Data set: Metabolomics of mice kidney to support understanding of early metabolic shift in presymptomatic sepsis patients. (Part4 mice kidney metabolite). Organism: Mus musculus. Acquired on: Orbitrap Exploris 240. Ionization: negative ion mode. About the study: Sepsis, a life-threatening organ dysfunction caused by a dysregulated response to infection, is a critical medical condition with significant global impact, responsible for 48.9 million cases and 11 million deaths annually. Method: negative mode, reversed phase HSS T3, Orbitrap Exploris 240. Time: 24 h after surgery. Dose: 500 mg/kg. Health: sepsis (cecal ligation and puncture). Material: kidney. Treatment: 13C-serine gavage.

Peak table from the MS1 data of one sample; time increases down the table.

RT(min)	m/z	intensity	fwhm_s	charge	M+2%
6.25	358.118	1.0e5	3	-	-
6.25	331.141	1.0e5	3	-	-
6.25	472.242	1.0e5	5	-	-
6.26	448.187	4.6e5	3	-	-
6.26	387.189	4.2e5	3	-	-
6.26	435.210	3.8e5	3	-	-
6.26	312.193	2.9e5	3	-	-
6.26	375.120	2.5e5	3	-	-
6.26	389.147	2.2e5	3	-	-
6.26	519.268	1.7e5	3	-	-
6.26	275.104	1.6e5	3	-	-
6.26	366.180	1.5e5	3	-	-
6.26	377.145	1.4e5	3	-	-
6.26	446.176	1.2e5	3	-	-
6.26	341.183	1.0e5	3	-	-
6.27	393.178	6.5e5	3	-	-
6.27	488.273	5.8e5	3	-	-
6.27	518.247	3.9e5	3	-	-
6.27	332.183	2.9e5	3	-	-
6.27	605.257	2.6e5	3	-	-
6.27	185.082	2.3e5	3	-	-
6.27	273.008	1.8e5	3	-	-
6.27	577.310	1.6e5	3	-	-
6.27	528.279	1.4e5	3	-	-
6.27	507.171	1.4e5	3	-	-
6.27	308.138	1.2e5	3	-	-
6.27	779.833	1.2e5	3	-	-
6.27	382.144	1.1e5	3	-	-
6.27	352.152	9.1e4	3	-	-
6.28	157.051	6.1e5	3	-	-
6.28	429.236	3.8e5	3	-	-
6.28	632.328	2.6e5	3	2	-
6.28	101.061	1.6e5	3	-	-
6.28	350.136	1.1e5	3	-	-
6.28	625.368	1.0e5	3	-	-
6.28	164.072	1.0e5	3	-	-
6.28	486.258	1.0e5	3	-	-
6.28	666.330	9.8e4	3	-	-
6.28	709.426	9.0e4	3	-	-
6.29	827.395	7.0e5	3	2	-
6.29	261.088	6.4e5	3	-	-
6.29	214.108	6.2e5	3	-	-
6.29	372.214	6.1e5	3	-	-
6.29	722.912	4.4e5	3	2	-
6.29	378.167	4.2e5	3	-	-
6.29	500.309	3.5e5	3	1	-
6.29	358.198	3.4e5	3	-	-
6.29	599.228	3.4e5	3	-	-
6.29	727.369	3.2e5	3	2	-
6.29	471.207	3.1e5	3	-	-
6.29	393.191	2.9e5	3	-	-
6.29	392.183	2.8e5	3	-	-
6.29	314.172	2.8e5	3	-	-
6.29	216.115	2.5e5	3	-	-
6.29	627.314	1.9e5	3	-	-
6.29	324.113	1.8e5	3	-	-
6.29	414.186	1.5e5	3	-	-
6.29	311.943	1.2e5	3	-	-
6.29	387.139	1.0e5	4	-	-
6.29	319.140	1.0e5	4	-	-
6.29	820.433	9.1e4	2	2	-
6.29	494.274	9.0e4	3	-	-
6.30	330.204	6.9e5	3	1	-
6.30	300.193	5.3e5	4	1	-
6.30	686.348	3.4e5	3	2	-
6.30	795.920	3.4e5	3	2	-
6.30	344.219	2.5e5	3	-	-
6.30	490.303	1.7e5	2	-	-
6.30	959.447	1.4e5	3	2	-
6.30	380.146	1.3e5	3	-	-
6.30	473.187	1.3e5	3	-	-
6.30	83.152	9.7e4	3	-	-
6.31	692.293	7.0e5	3	1	16
6.31	74.025	6.9e5	3	-	-
6.31	355.100	5.4e5	3	1	-
6.31	76.031	5.2e5	3	-	-
6.31	487.162	4.8e5	3	-	-
6.31	530.356	3.3e5	3	-	-
6.31	403.220	2.2e5	3	-	-
6.31	729.867	1.6e5	3	2	-
6.31	346.198	1.6e5	3	-	-
6.31	303.005	1.1e5	3	-	-
6.31	258.007	1.1e5	3	-	-
6.31	575.250	1.1e5	3	1	-
6.31	239.997	9.5e4	3	-	-
6.33	548.207	6.8e5	3	-	-
6.33	364.049	4.4e5	3	-	-
6.33	343.148	4.2e5	3	-	-
6.33	329.081	3.9e5	3	1	41
6.33	230.153	3.8e5	3	-	-
6.33	297.143	2.6e5	3	-	-
6.33	185.166	2.5e5	3	-	-
6.33	489.169	2.5e5	3	-	-
6.33	357.251	2.3e5	2	-	-
6.33	616.331	2.2e5	3	-	-
6.33	407.193	2.1e5	3	-	-
6.33	118.993	1.9e5	122	-	-
6.33	512.231	1.8e5	5	-	-
6.33	319.052	1.8e5	3	-	-
6.33	354.020	1.5e5	3	-	-
6.33	370.085	1.5e5	3	-	-
6.33	477.134	1.5e5	3	-	-
6.33	328.073	1.2e5	3	-	-
6.33	358.083	1.1e5	3	-	-
6.33	355.028	1.0e5	3	-	-
6.33	689.399	1.0e5	3	1	-
6.33	356.017	9.1e4	3	-	-
6.34	596.305	6.4e5	3	1	-
6.34	608.367	5.9e5	3	1	-
6.34	316.151	5.0e5	3	-	-
6.34	617.388	3.4e5	3	-	-
6.34	417.199	2.8e5	4	-	-
6.34	498.341	2.2e5	6	-	-
6.34	180.030	2.0e5	3	-	-
6.34	265.133	1.8e5	3	-	-
6.34	501.218	1.5e5	4	-	-
6.34	480.207	1.2e5	3	-	-
6.34	361.151	1.2e5	4	-	-
6.34	829.450	1.0e5	3	-	-
6.35	687.311	6.5e5	3	2	-
6.35	687.393	4.4e5	3	2	-
6.35	707.337	3.5e5	3	1	-
6.35	492.196	2.8e5	3	-	-
6.35	560.367	2.5e5	3	-	-
6.35	510.234	2.1e5	3	-	-
6.35	588.250	1.6e5	3	-	-
6.35	474.257	1.5e5	5	-	-
6.35	419.194	1.4e5	3	-	-
6.35	862.869	1.4e5	3	-	-
6.35	465.200	1.2e5	3	-	-
6.36	200.093	5.6e5	3	1	-
6.36	165.019	4.8e5	5	1	-
6.36	230.094	3.7e5	4	-	-
6.36	311.074	3.5e5	3	-	-
6.36	228.124	2.6e5	3	-	-
6.36	290.115	2.6e5	3	-	-
6.36	741.405	2.3e5	3	-	-
6.36	485.221	2.3e5	4	-	-
6.36	121.029	2.1e5	5	-	-
6.36	724.880	1.9e5	3	2	-
6.36	201.077	1.8e5	3	-	-
6.36	558.151	1.8e5	3	-	-
6.36	683.410	1.8e5	3	-	-
6.36	233.103	1.7e5	3	-	-
6.36	834.403	1.6e5	3	-	-
6.36	943.449	1.4e5	3	2	-
6.36	380.183	1.3e5	2	-	-
6.36	373.144	1.2e5	3	-	-
6.36	607.313	1.2e5	3	-	-
6.36	328.188	9.4e4	4	-	-
6.37	387.189	5.3e5	3	-	-
6.37	625.819	4.9e5	3	2	-
6.37	472.278	4.0e5	3	-	-
6.37	471.188	4.0e5	3	-	-
6.37	632.355	3.6e5	3	1	-
6.37	571.799	3.2e5	3	2	-
6.37	493.303	3.0e5	2	-	-
6.37	247.072	2.9e5	3	-	-
6.37	262.157	2.8e5	3	-	-
6.37	202.099	2.7e5	3	-	-
6.37	521.221	2.6e5	3	-	-
6.37	494.203	2.5e5	3	-	-
6.37	596.378	2.3e5	3	1	-
6.37	387.225	2.2e5	6	-	-
6.37	642.383	2.2e5	3	-	-
6.37	375.129	2.1e5	3	-	-
6.37	819.428	1.8e5	3	2	-
6.37	769.410	1.7e5	3	1	-
6.37	718.411	1.7e5	3	-	-
6.37	779.377	1.5e5	3	2	-
6.37	710.369	1.5e5	3	-	-
6.37	564.255	1.5e5	2	-	-
6.37	374.143	1.4e5	3	-	-
6.37	572.341	1.4e5	3	-	-
6.37	966.417	1.2e5	3	-	-
6.37	431.194	1.2e5	3	-	-
6.37	788.432	1.1e5	4	-	-
6.37	910.464	9.8e4	3	-	-
6.38	544.274	5.5e5	3	1	-
6.38	527.285	5.1e5	2	-	-
6.38	691.392	4.0e5	3	1	40
6.38	710.400	4.0e5	3	2	-
6.38	689.338	3.6e5	3	1	-
6.38	317.125	2.9e5	3	-	-
6.38	540.261	2.6e5	3	-	-
6.38	679.821	2.6e5	3	2	-
6.38	602.331	2.5e5	3	-	-
6.38	845.439	2.2e5	3	2	-
6.38	465.174	2.1e5	3	-	-
6.38	138.056	1.9e5	3	-	-
6.38	701.420	1.7e5	3	-	-
6.38	655.415	1.3e5	3	-	-
6.38	407.207	1.3e5	3	-	-
6.38	366.167	1.2e5	3	-	-
6.38	969.467	1.2e5	3	-	-
6.38	461.161	1.1e5	3	-	-
6.38	711.441	1.1e5	3	-	-
6.38	897.452	1.0e5	3	-	-
6.38	482.705	9.9e4	3	2	-
6.38	305.161	9.5e4	3	-	-
6.38	705.880	9.2e4	3	2	-
6.39	327.135	5.4e5	3	1	-
6.39	478.181	4.7e5	3	-	-
6.39	516.171	4.4e5	3	1	-
6.39	487.202	3.5e5	3	-	-
6.39	594.351	2.9e5	3	-	-
6.39	409.186	2.8e5	3	-	-
6.39	415.220	2.6e5	3	-	-
6.39	803.366	2.2e5	3	-	-
6.39	373.209	2.1e5	5	-	-
6.39	331.141	2.0e5	3	-	-
6.39	578.258	1.9e5	3	-	-
6.39	438.155	1.7e5	3	-	-
6.39	449.205	1.6e5	3	-	-
6.39	499.203	1.5e5	3	-	-
6.39	755.369	1.4e5	3	-	-
6.39	400.164	1.3e5	3	-	-
6.39	530.203	1.3e5	3	-	-
6.39	502.103	1.2e5	3	-	-
6.39	357.112	1.0e5	4	-	-
6.40	368.177	4.3e5	3	-	-
6.40	431.215	4.2e5	3	-	-
6.40	393.200	3.1e5	4	1	-
6.40	791.398	2.5e5	3	1	37
6.40	293.114	2.3e5	5	-	-
6.40	748.936	2.0e5	3	-	-
6.40	336.157	1.8e5	3	-	-
6.40	548.198	1.7e5	3	-	-
6.40	470.183	1.4e5	3	-	-
6.40	515.284	1.4e5	4	-	-
6.40	422.193	1.1e5	4	-	-
6.40	497.201	1.1e5	3	-	-
6.40	371.230	1.1e5	7	-	-
6.40	640.378	1.0e5	3	-	-
6.40	808.422	1.0e5	3	-	-
6.40	903.446	9.2e4	3	-	-
6.41	278.107	5.4e5	3	-	-
6.41	772.845	5.3e5	3	2	-
6.41	344.219	3.3e5	4	1	-
6.41	274.120	2.6e5	3	-	-
6.41	801.428	2.5e5	3	-	-
6.41	372.214	2.1e5	3	-	-
6.41	394.111	1.3e5	3	-	-
6.42	524.249	6.8e5	3	1	-
6.42	602.266	5.3e5	3	-	-
6.42	358.198	5.1e5	3	1	-
6.42	488.273	4.2e5	3	-	-
6.42	414.186	4.2e5	3	-	-
6.42	304.132	3.3e5	5	1	-
6.42	534.278	3.2e5	3	-	-
6.42	336.170	3.1e5	4	-	-
6.42	486.221	2.6e5	3	-	-
6.42	334.177	2.5e5	5	1	-
6.42	551.269	2.4e5	3	-	-
6.42	547.255	2.1e5	3	-	-
6.42	274.130	2.1e5	3	-	-
6.42	277.123	1.9e5	3	-	-
6.42	625.298	1.9e5	2	-	-
6.42	614.317	1.6e5	3	-	-
6.42	292.086	1.5e5	3	-	-
6.42	338.167	1.2e5	3	-	-
6.42	541.372	1.1e5	3	-	-
6.42	448.170	9.2e4	2	-	-
6.43	234.081	6.0e5	3	-	-
6.43	492.247	3.8e5	3	-	-
6.43	333.156	2.9e5	3	-	-
6.43	817.494	2.9e5	3	-	-
6.43	171.103	2.2e5	3	-	-
6.43	794.339	1.9e5	3	2	-
6.43	490.234	1.8e5	3	-	-
6.43	754.375	1.7e5	3	-	-
6.43	860.411	1.5e5	2	-	-
6.43	471.236	1.3e5	2	-	-
6.43	377.145	1.2e5	5	-	-
6.43	491.139	1.0e5	3	-	-
6.43	161.046	9.9e4	7	-	-
6.43	545.293	9.6e4	3	-	-
6.43	410.175	9.1e4	3	-	-
6.45	216.115	4.1e5	3	-	-
6.45	586.307	4.0e5	3	-	-
6.45	518.320	3.6e5	3	-	-
6.45	945.499	3.5e5	3	2	-
6.45	689.410	3.2e5	3	-	-
6.45	587.309	2.9e5	3	-	-
6.45	527.320	2.7e5	3	-	-
6.45	134.061	2.7e5	2	-	-
6.45	360.177	2.6e5	3	-	-
6.45	407.143	2.4e5	3	-	-
6.45	311.074	2.4e5	3	-	-
6.45	382.175	2.0e5	3	-	-
6.45	486.294	2.0e5	3	-	-
6.45	955.962	1.9e5	3	2	-
6.45	460.191	1.8e5	3	-	-
6.45	479.251	1.6e5	3	-	-
6.45	187.098	1.5e5	4	-	-
6.45	405.214	1.5e5	3	-	-
6.45	357.178	1.5e5	3	-	-
6.45	472.314	1.4e5	3	-	-
6.45	374.193	1.3e5	3	-	-
6.45	438.074	1.1e5	3	-	-
6.45	600.328	1.1e5	3	-	-
6.46	788.936	5.7e5	3	2	-
6.46	158.082	5.5e5	3	-	-
6.46	346.198	4.6e5	4	1	-
6.46	278.125	3.9e5	3	-	-
6.46	500.237	2.5e5	3	-	-
6.46	160.089	2.4e5	3	-	-
6.46	213.964	2.3e5	3	-	-
6.46	526.277	1.7e5	2	-	-
6.46	393.076	1.2e5	3	-	-
6.46	920.444	1.2e5	3	-	-
6.46	411.178	1.0e5	3	-	-
6.46	392.203	9.8e4	3	-	-
6.46	570.362	9.6e4	3	-	-
6.47	543.279	6.4e5	3	1	-
6.47	268.096	5.1e5	3	-	-
6.47	314.209	4.9e5	3	-	-
6.47	260.141	3.7e5	5	-	-
6.47	377.041	3.3e5	3	-	-
6.47	392.183	3.2e5	3	-	-
6.47	470.262	2.2e5	3	-	-
6.47	927.451	2.2e5	3	2	-
6.47	692.327	2.1e5	3	2	-
6.47	331.036	2.1e5	3	-	-
6.47	389.223	2.1e5	3	-	-
6.47	557.314	1.7e5	3	-	-
6.47	504.127	1.6e5	3	-	-
6.47	367.013	1.5e5	3	-	-
6.47	685.425	1.2e5	3	-	-
6.47	163.040	9.6e4	6	-	-
6.48	465.185	5.4e5	3	1	-
6.48	437.168	4.1e5	3	-	-
6.48	534.293	4.1e5	3	-	-
6.48	230.103	3.8e5	4	-	-
6.48	586.270	2.5e5	3	-	-
6.48	406.198	1.7e5	3	-	-
6.48	472.278	1.4e5	3	-	-
6.48	429.199	1.3e5	4	-	-
6.48	475.257	1.2e5	6	-	-
6.48	735.336	1.0e5	3	-	-
6.49	322.141	7.0e5	4	-	-
6.49	566.320	6.0e5	3	1	-
6.49	890.978	5.7e5	3	2	-
6.49	436.134	5.1e5	3	-	-
6.49	357.214	4.8e5	3	1	-
6.49	358.117	4.6e5	3	-	-
6.49	576.344	3.0e5	2	-	-
6.49	388.094	2.7e5	3	-	-
6.49	721.389	2.7e5	3	-	-
6.49	898.501	2.4e5	3	1	-
6.49	643.313	2.3e5	3	-	-
6.49	486.257	2.2e5	3	-	-
6.49	515.234	2.1e5	3	-	-
6.49	368.144	1.4e5	3	-	-
6.49	428.251	1.3e5	6	-	-
6.49	545.236	1.2e5	3	-	-
6.49	437.218	9.7e4	5	-	-
6.49	434.204	9.6e4	3	-	-
6.49	476.169	8.9e4	3	-	-
6.50	375.171	4.9e5	3	-	-
6.50	446.158	3.1e5	3	-	-
6.50	594.300	2.8e5	3	-	-
6.50	201.077	2.6e5	3	-	-
6.50	113.061	1.6e5	3	-	-
6.50	157.051	1.5e5	5	-	-
6.50	485.274	1.2e5	4	-	-
6.50	302.172	1.1e5	3	-	-
6.50	145.051	9.5e4	7	-	-
6.51	516.315	5.1e5	3	-	-
6.51	375.121	4.2e5	3	-	-
6.51	644.305	4.0e5	2	1	-
6.51	662.280	3.5e5	3	-	-
6.51	406.050	3.2e5	3	-	-
6.51	415.202	3.0e5	3	-	-
6.51	371.266	2.6e5	3	-	-
6.51	470.310	1.8e5	3	-	-
6.51	189.113	1.6e5	3	-	-
6.51	463.143	1.4e5	14	-	-
6.51	419.197	1.2e5	4	-	-
6.51	472.242	1.0e5	3	-	-
6.51	318.149	9.8e4	5	-	-
6.51	573.290	9.3e4	2	-	-
6.52	216.124	6.5e5	3	-	-
6.52	307.130	3.1e5	3	-	-
6.52	421.223	3.0e5	5	1	-
6.52	218.131	2.8e5	3	-	-
6.52	392.219	1.8e5	3	-	-
6.52	507.319	1.8e5	3	-	-
6.52	448.241	1.8e5	5	1	-
6.52	399.272	1.6e5	3	-	-
6.52	318.110	1.4e5	3	-	-
6.52	728.309	1.3e5	3	-	-
6.52	271.166	1.3e5	3	-	-
6.52	531.279	1.2e5	3	-	-
6.52	366.116	1.2e5	3	-	-
6.52	417.199	1.1e5	3	-	-
6.52	400.165	1.1e5	3	-	-
6.52	68.370	1.0e5	3	-	-
6.53	544.263	6.7e5	3	1	-
6.53	408.063	5.7e5	3	1	-
